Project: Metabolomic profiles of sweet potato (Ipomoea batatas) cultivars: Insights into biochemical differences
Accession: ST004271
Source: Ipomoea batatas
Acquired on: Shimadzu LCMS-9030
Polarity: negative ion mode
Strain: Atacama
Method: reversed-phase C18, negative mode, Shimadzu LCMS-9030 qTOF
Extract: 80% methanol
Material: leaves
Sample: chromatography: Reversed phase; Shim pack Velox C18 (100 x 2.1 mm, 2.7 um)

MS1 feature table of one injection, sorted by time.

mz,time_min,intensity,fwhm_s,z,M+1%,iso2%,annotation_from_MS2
535.3866,9.41,1.5e4,126,-,-,-,
457.3726,9.48,1.1e4,71,-,-,-,C27H53O3S-
355.3223,9.54,1.4e4,7,1,25,-,
451.2741,9.60,1.5e4,15,1,16,3,
518.2592,9.60,5.3e3,16,-,-,-,
281.1840,9.60,6.3e3,10,-,-,-,
449.2682,9.61,3.1e5,17,1,24,-,C22H42O7P-
607.4228,9.62,1.2e4,11,1,40,-,
517.2558,9.63,1.9e4,18,-,-,-,C23H43NaO9P-
311.2959,9.71,8.3e3,6,-,-,-,
536.3890,9.82,6.9e3,121,-,-,-,
474.2869,9.83,1.1e4,12,-,-,-,
473.2834,9.84,3.4e4,14,-,-,-,C28H42O4P-
621.4384,10.09,3.4e4,8,1,44,11,
611.4095,10.09,1.2e4,7,1,41,43,
709.3374,10.11,8.3e3,15,-,-,-,
473.4009,10.14,5.9e3,15,1,43,10,
937.5826,10.19,5.7e3,10,1,28,-,
984.5908,10.20,7.5e3,11,-,-,-,
981.5817,10.20,1.4e5,11,1,59,21,
998.5717,10.20,5.5e3,7,-,-,-,
971.5527,10.21,3.9e4,9,1,58,48,
935.5760,10.21,3.1e4,10,-,-,-,
703.3558,10.21,5.2e3,8,1,46,-,
974.5551,10.21,8.6e3,9,1,35,12,
936.5794,10.22,1.7e4,10,-,-,-,
475.2839,10.25,7.8e3,15,-,-,-,
585.3302,10.27,8.2e3,10,1,55,-,
446.3771,10.32,7.8e3,7,1,31,-,
846.4950,10.38,6.9e3,13,-,-,-,
748.5153,10.39,3.5e4,13,-,-,-,C40H75NO9 [M+Cl]-
844.4904,10.40,3.2e4,13,-,-,-,
749.5187,10.40,1.5e4,14,-,-,-,
750.5148,10.40,1.6e4,13,1,38,-,
758.5442,10.41,6.7e4,14,1,45,13,C41H76NO11-
712.5385,10.41,4.0e4,14,1,47,13,C40H74NO9-
845.4931,10.41,1.8e4,13,-,-,-,
826.5317,10.41,5.9e3,13,-,-,-,C42H77NNaO13-
819.5281,10.67,8.9e3,8,1,50,-,
688.4934,10.88,5.3e3,13,-,-,-,
415.3223,10.90,1.4e4,8,1,32,-,
983.5969,11.14,9.6e3,10,1,59,-,
174.9559,11.34,6.6e3,19,-,-,-,
336.8590,11.76,6.6e3,18,1,15,-,
308.8639,11.77,1.0e4,17,-,-,-,
146.9383,11.78,8.0e3,27,-,-,-,
190.9283,11.81,1.2e4,30,-,-,-,
